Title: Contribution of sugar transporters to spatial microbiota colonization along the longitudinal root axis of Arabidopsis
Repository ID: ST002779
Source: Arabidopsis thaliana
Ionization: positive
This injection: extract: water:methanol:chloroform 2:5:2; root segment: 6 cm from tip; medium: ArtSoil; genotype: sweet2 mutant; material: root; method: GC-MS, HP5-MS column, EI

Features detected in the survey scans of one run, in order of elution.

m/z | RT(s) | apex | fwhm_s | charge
145.0 | 1244 | 6.0e3 | 3 | -
399.0 | 1244 | 5.9e3 | 2 | 1
339.0 | 1244 | 5.8e3 | 2 | -
475.0 | 1244 | 4.4e3 | 2 | 1
489.1 | 1244 | 3.8e3 | 2 | 1
266.0 | 1244 | 3.2e3 | 2 | -
280.1 | 1244 | 3.0e3 | 2 | -
458.9 | 1244 | 2.7e3 | 2 | -
250.9 | 1244 | 2.6e3 | 2 | -
340.0 | 1244 | 2.4e3 | 2 | -
87.0 | 1244 | 2.3e3 | 3 | -
577.2 | 1244 | 2.1e3 | 2 | -
235.0 | 1244 | 1.7e3 | 2 | 1
487.1 | 1244 | 1.6e3 | 2 | -
473.0 | 1244 | 1.6e3 | 2 | -
155.0 | 1244 | 1.6e3 | 2 | -
563.2 | 1244 | 1.4e3 | 2 | 1
491.1 | 1244 | 1.3e3 | 2 | 1
403.0 | 1244 | 4.1e3 | 2 | 1
461.0 | 1244 | 4.1e3 | 2 | 1
206.1 | 1244 | 3.4e3 | 2 | -
413.0 | 1244 | 3.1e3 | 2 | 1
248.9 | 1244 | 3.1e3 | 3 | -
219.0 | 1244 | 2.8e3 | 3 | -
384.9 | 1244 | 2.1e3 | 2 | 1
477.0 | 1244 | 1.7e3 | 2 | 1
443.1 | 1244 | 1.6e3 | 1 | 1
533.0 | 1244 | 1.4e3 | 2 | 1
578.1 | 1244 | 1.3e3 | 2 | -
353.1 | 1245 | 2.7e3 | 2 | -
535.0 | 1245 | 2.3e3 | 2 | 1
460.0 | 1245 | 1.5e3 | 2 | -
531.3 | 1245 | 1.5e3 | 1 | -
361.1 | 1251 | 2.2e3 | 3 | -
284.0 | 1251 | 1.4e3 | 2 | -
196.0 | 1256 | 1.4e3 | 2 | -
271.0 | 1256 | 1.3e3 | 2 | -
361.2 | 1256 | 4.6e3 | 2 | 1
169.0 | 1256 | 1.9e3 | 2 | -
187.0 | 1259 | 3.5e3 | 2 | -
